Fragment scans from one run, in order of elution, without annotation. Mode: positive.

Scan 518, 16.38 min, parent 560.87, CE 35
strong [>25%]: m/z 425.01	446.96	466.98	500.31	542.29	543.20
weak [<25%]: m/z 159.02	275.18	423.97	432.33	441.30	446.07	499.42	501.24	517.52	518.55	519.47	524.43	525.42	540.42	541.43	551.82

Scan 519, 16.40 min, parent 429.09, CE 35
strong [>25%]: m/z 341.00
weak [<25%]: m/z 293.03	315.04	318.89	358.08	358.80	410.85

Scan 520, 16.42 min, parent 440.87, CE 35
strong [>25%]: m/z 158.98	327.98	400.99	422.92	423.92	424.91
weak [<25%]: m/z 305.08	326.95	346.74	347.95	349.01	350.43	397.04	397.98	399.01	405.76	413.27	415.26	421.25	428.11	432.13	440.58

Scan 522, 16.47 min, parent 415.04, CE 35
strong [>25%]: m/z 327.04
weak [<25%]: m/z 300.90	328.92	344.65	397.01	399.01

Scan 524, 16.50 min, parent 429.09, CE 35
strong [>25%]: m/z 341.01
weak [<25%]: m/z 315.01	318.85	358.30	410.76

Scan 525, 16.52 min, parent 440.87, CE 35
strong [>25%]: m/z 158.93	327.84	422.93	423.87	424.87
weak [<25%]: m/z 306.40	326.87	346.95	347.79	383.62	397.00	397.98	399.73	401.10	405.83	418.35	419.79	422.16	431.19	432.06	432.78	440.92

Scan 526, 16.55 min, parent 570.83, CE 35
strong [>25%]: m/z 457.99	459.04	479.00	554.85	555.95
weak [<25%]: m/z 344.99	436.87	456.95	476.52	477.65	513.22	514.70	518.61	528.29	529.05	531.17	537.08	548.91	552.62	553.73	562.96	563.59

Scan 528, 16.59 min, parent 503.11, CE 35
strong [>25%]: m/z 281.12	415.05	484.83
weak [<25%]: m/z 221.07	298.80	340.98	388.92	408.79	466.67	480.81	485.89	493.41

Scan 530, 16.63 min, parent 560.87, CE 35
strong [>25%]: m/z 466.85	500.24	542.48	543.23
weak [<25%]: m/z 158.85	275.19	425.08	432.38	441.25	445.25	446.20	447.08	501.45	517.23	518.36	519.09	525.30	526.26	528.86	541.70	551.68	560.66

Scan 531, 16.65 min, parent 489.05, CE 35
strong [>25%]: m/z 401.05
weak [<25%]: m/z 352.94	374.95	392.91	394.97	418.72	452.71	470.49	471.13	472.14	479.65

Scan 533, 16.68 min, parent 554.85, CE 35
strong [>25%]: m/z 440.27	441.10	460.95	494.34	536.02	537.04	545.21
weak [<25%]: m/z 423.27	439.27	458.70	460.21	493.11	495.42	497.80	508.85	512.03	519.22	521.86	537.92	539.17	539.88	545.95

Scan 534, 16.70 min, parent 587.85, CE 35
strong [>25%]: m/z 569.54	570.68
weak [<25%]: m/z 451.11	452.02	459.40	473.16	474.02	491.06	491.72	492.86	493.96	497.15	501.48	510.05	542.06	543.94	549.96	552.07	564.15	568.72	572.19	587.47

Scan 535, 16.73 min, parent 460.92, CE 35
strong [>25%]: m/z 347.06	366.83	442.24	442.99	461.03
weak [<25%]: m/z 315.25	323.97	325.00	346.03	356.98	364.37	365.09	404.24	416.86	418.23	419.88	424.94	433.48	443.89	446.25	451.25	451.86

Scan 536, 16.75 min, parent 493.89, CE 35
strong [>25%]: m/z 378.85	399.87	422.08	451.92	474.88	475.90	476.98
weak [<25%]: m/z 356.97	379.94	398.95	402.86	405.18	430.73	450.96	453.02	471.05	472.14	473.42	477.74	484.44	485.47	493.79

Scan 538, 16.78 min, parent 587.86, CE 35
strong [>25%]: m/z 569.91	570.82
weak [<25%]: m/z 451.10	451.90	472.97	473.91	493.01	493.89	511.48	521.48	544.95	551.13	552.80	555.76	564.47	565.87	566.95	569.03	572.93	577.20	579.79	587.71

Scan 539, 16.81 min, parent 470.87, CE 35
strong [>25%]: m/z 335.02	356.87	376.84	452.71
weak [<25%]: m/z 159.05	312.79	338.85	373.27	374.59	397.83	409.80	413.29	424.76	426.77	429.05	434.53	435.41	451.41	453.89	461.56	462.50	471.19

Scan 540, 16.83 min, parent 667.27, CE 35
strong [>25%]: m/z 553.32
weak [<25%]: m/z 530.83	572.77	648.66	649.48

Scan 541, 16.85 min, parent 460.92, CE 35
strong [>25%]: m/z 366.84	442.83
weak [<25%]: m/z 324.86	345.99	346.93	364.60	365.99	384.40	403.60	404.64	419.87	425.18	427.45	428.75	441.13	442.22	443.65	444.38	445.31	451.51	452.61	461.01

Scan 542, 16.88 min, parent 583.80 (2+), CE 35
strong [>25%]: m/z 564.93	565.98	566.95	574.63	575.51
weak [<25%]: m/z 447.01	448.11	454.86	469.00	469.86	487.44	489.14	490.06	506.37	537.79	538.79	547.28	548.54	571.80	584.01	701.48	901.54

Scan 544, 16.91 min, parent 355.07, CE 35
strong [>25%]: m/z 266.99
weak [<25%]: m/z 284.98	339.13

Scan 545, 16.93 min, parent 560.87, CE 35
strong [>25%]: m/z 447.01	466.96	500.33	542.12	543.00
weak [<25%]: m/z 158.96	424.28	424.92	441.27	446.12	466.16	499.22	501.36	517.28	518.55	519.93	522.67	523.91	525.33	541.15	551.03	552.29

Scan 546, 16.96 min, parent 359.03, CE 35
strong [>25%]: m/z 340.95
weak [<25%]: m/z 264.97	268.13	269.00	270.05	271.05	288.10	326.89	341.91	343.11	350.56	358.81

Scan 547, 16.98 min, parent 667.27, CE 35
strong [>25%]: m/z 553.44
weak [<25%]: m/z 531.09	552.64	648.83	649.69

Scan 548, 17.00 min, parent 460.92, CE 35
strong [>25%]: m/z 346.84	366.98	442.77	443.54
weak [<25%]: m/z 323.79	325.16	366.36	389.17	400.42	407.23	414.83	416.12	416.97	419.91	426.32	430.09	440.65	444.31	448.44	451.22	451.93	461.04

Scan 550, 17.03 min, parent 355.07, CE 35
strong [>25%]: m/z 266.98
weak [<25%]: m/z 284.91	339.03

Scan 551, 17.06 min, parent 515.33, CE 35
strong [>25%]: m/z 175.16	242.05	257.20	480.32	481.36	497.13	498.34
weak [<25%]: m/z 158.17	225.13	271.22	274.17	341.10	367.17	368.26	382.19	385.29	400.91	402.08	420.82	463.30	473.44	496.15

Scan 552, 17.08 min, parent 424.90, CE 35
strong [>25%]: m/z 158.97	331.04	407.03
weak [<25%]: m/z 310.91	330.29	348.48	383.87	406.35	407.75	415.37	416.27

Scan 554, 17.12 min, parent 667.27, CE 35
strong [>25%]: m/z 553.29
weak [<25%]: m/z 535.15	648.80	649.79

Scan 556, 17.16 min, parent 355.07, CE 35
strong [>25%]: m/z 266.98
weak [<25%]: m/z 285.02	339.07

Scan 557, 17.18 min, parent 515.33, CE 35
strong [>25%]: m/z 175.14	242.08	257.10	480.40	481.46	497.15	498.29
weak [<25%]: m/z 158.13	214.25	225.12	271.27	274.20	341.13	367.25	368.19	385.07	400.79	401.92	420.86	463.29	473.38	479.55

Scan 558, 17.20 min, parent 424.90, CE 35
strong [>25%]: m/z 159.01	330.86	406.85
weak [<25%]: m/z 310.72	384.10	405.89	407.88

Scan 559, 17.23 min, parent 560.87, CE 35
strong [>25%]: m/z 446.99	466.89	500.33	501.30	542.19	542.99
weak [<25%]: m/z 275.22	368.35	424.97	441.41	445.91	466.18	479.95	480.74	516.79	518.22	519.98	523.98	540.36	541.42	543.89	551.27

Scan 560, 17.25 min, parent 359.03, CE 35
strong [>25%]: m/z 270.00	340.94
weak [<25%]: m/z 265.04	268.03	269.01	271.05	287.28	327.11	341.98	342.84	359.09

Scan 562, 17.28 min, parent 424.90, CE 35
strong [>25%]: m/z 158.89	330.86
weak [<25%]: m/z 311.07	348.94	383.07	384.03	406.37	407.05	407.91	415.67

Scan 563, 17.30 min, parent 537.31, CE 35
strong [>25%]: m/z 477.26	519.26
weak [<25%]: m/z 381.26	520.46

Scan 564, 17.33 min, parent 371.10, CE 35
strong [>25%]: m/z 355.06
weak [<25%]: m/z 282.25	352.92

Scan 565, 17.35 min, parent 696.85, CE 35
strong [>25%]: m/z 560.93	678.42
weak [<25%]: m/z 559.53	581.65	582.65	602.84	660.38	679.50

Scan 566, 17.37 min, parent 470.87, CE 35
strong [>25%]: m/z 335.16	356.34	356.94	452.05	452.89
weak [<25%]: m/z 333.78	339.10	375.00	376.25	376.98	409.21	424.60	427.08	428.19	429.30	434.94	440.94	443.24	451.19	453.99	462.05	470.91

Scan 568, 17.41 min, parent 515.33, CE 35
strong [>25%]: m/z 175.06	242.13	257.15	480.40	481.49	497.15	498.28
weak [<25%]: m/z 158.12	225.09	271.21	274.29	324.13	341.18	367.21	382.36	385.31	400.98	402.30	420.11	421.02	421.89	473.56

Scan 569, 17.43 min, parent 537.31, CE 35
strong [>25%]: m/z 477.31	519.31
weak [<25%]: m/z 381.26	520.29

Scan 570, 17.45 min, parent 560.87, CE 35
strong [>25%]: m/z 447.05	466.81	500.36	542.06	542.98
weak [<25%]: m/z 220.11	386.46	425.03	441.45	446.24	465.81	484.40	501.39	513.06	518.59	519.66	522.26	525.24	539.81	543.97	551.36	552.14

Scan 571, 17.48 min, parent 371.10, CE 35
strong [>25%]: m/z 355.10
weak [<25%]: m/z 352.93

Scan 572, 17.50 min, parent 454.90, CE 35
strong [>25%]: m/z 360.80	436.78
weak [<25%]: m/z 319.18	340.10	341.08	357.15	358.23	359.36	369.56	405.78	411.21	413.84	418.83	424.46	434.16	435.50	437.90	439.47	445.31	446.19	447.05	454.83

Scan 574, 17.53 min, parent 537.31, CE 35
strong [>25%]: m/z 477.38	519.33
weak [<25%]: m/z 381.19	520.29

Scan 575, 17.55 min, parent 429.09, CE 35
strong [>25%]: m/z 341.04
weak [<25%]: m/z 314.94	318.95	334.98	358.12	358.79	410.85

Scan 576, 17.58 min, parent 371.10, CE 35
strong [>25%]: m/z 355.22
weak [<25%]: m/z 146.98	282.08	352.82	354.50

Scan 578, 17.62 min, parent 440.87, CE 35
strong [>25%]: m/z 159.01	326.87	327.89	399.70	423.08	423.94	424.84
weak [<25%]: m/z 175.08	299.23	304.67	347.17	348.06	378.60	396.91	400.77	407.12	418.48	421.17	422.21	425.50	427.23	432.54

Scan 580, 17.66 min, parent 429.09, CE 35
strong [>25%]: m/z 341.05
weak [<25%]: m/z 318.95	358.52	410.86

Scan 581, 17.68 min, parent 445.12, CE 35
strong [>25%]: m/z 428.94
weak [<25%]: m/z 309.01	330.97	341.10	351.06	426.36	426.97

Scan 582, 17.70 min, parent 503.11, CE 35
strong [>25%]: m/z 281.05	415.15	484.88
weak [<25%]: m/z 221.16	298.68	341.01	374.18	389.06	408.82	461.85	486.16	493.73	494.48

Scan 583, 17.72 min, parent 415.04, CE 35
strong [>25%]: m/z 326.92
weak [<25%]: m/z 300.84	328.98	344.25	344.97	396.92	397.90	399.10

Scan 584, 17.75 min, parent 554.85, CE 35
strong [>25%]: m/z 439.86	440.79	454.12	460.82	494.27	536.39	537.16
weak [<25%]: m/z 417.74	418.96	423.45	478.76	495.32	513.93	519.21	522.95	524.14	538.01	538.74	539.87	545.12	546.25	554.95

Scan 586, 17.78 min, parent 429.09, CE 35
strong [>25%]: m/z 341.04
weak [<25%]: m/z 314.90	318.87	358.73	410.94

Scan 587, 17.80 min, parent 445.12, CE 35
strong [>25%]: m/z 426.91	429.13
weak [<25%]: m/z 331.16	340.94	350.98	427.87

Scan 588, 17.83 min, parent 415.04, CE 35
strong [>25%]: m/z 326.96
weak [<25%]: m/z 300.96	320.96	344.71	396.93	397.89	399.03

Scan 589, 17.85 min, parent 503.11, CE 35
strong [>25%]: m/z 281.12	415.11
weak [<25%]: m/z 221.13	298.38	299.15	341.06	388.98	409.06	461.92	484.87	485.70

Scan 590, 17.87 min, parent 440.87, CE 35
strong [>25%]: m/z 326.93	348.01	423.05	423.99	424.98
weak [<25%]: m/z 159.02	314.93	327.64	344.82	347.03	384.25	396.02	397.22	398.36	399.61	400.84	405.07	411.48	412.40	432.45	433.25	440.74

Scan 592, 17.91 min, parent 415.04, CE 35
strong [>25%]: m/z 326.96
weak [<25%]: m/z 300.98	320.90	329.05	344.16	344.88	396.94	399.11

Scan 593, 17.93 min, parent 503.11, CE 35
strong [>25%]: m/z 281.08	415.07
weak [<25%]: m/z 221.02	298.31	341.07	388.96	408.90	484.83	486.00	493.78	494.68

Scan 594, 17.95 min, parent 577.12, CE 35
strong [>25%]: m/z 221.16	281.06	355.14	462.89	482.84	517.36	535.35	558.62	559.35	560.16	567.46
weak [<25%]: m/z 415.17	483.89	489.07	515.41	516.22	533.50	545.14	549.56	556.88	561.85	568.38

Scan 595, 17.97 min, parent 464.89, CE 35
strong [>25%]: m/z 371.08	446.14	446.94	447.87	455.62
weak [<25%]: m/z 158.99	244.14	256.70	328.76	350.93	370.14	406.79	418.97	420.93	422.88	423.99	436.59	442.37	444.28	445.05	454.13	464.94

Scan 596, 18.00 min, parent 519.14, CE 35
strong [>25%]: m/z 281.28	404.88	424.91	477.31	500.81	501.71	502.95	509.56
weak [<25%]: m/z 280.67	382.99	404.05	415.40	443.52	448.40	461.01	478.15	483.04	495.04	499.03	510.40	511.01	518.87

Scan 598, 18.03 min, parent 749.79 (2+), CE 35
strong [>25%]: m/z 536.10	612.74	635.07	710.01	730.59	731.61	732.52	736.44	741.14	823.28	952.44	1067.55	1138.65	1237.41
weak [<25%]: m/z 613.94	635.96	653.46	676.61	708.58	725.16	727.89	964.10

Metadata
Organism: Homo sapiens
Mass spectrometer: Thermo LTQ XL
Study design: In-gel proteomic characterization of pooled exercise-induced sweat to deepen coverage of the sweat protein content. Pooled sweat was separated on two SDS-PAGE gels with different loading (peptide-based vs protein-based), and gel slices were analysed.
Material: sweat
Fraction: gel slice B
Treatment: exercise on treadmill
Method: gel loaded with 2ug_Protein
Title: The in-gel proteomic characterization of exercise-induced sweat - (part III)
Accession: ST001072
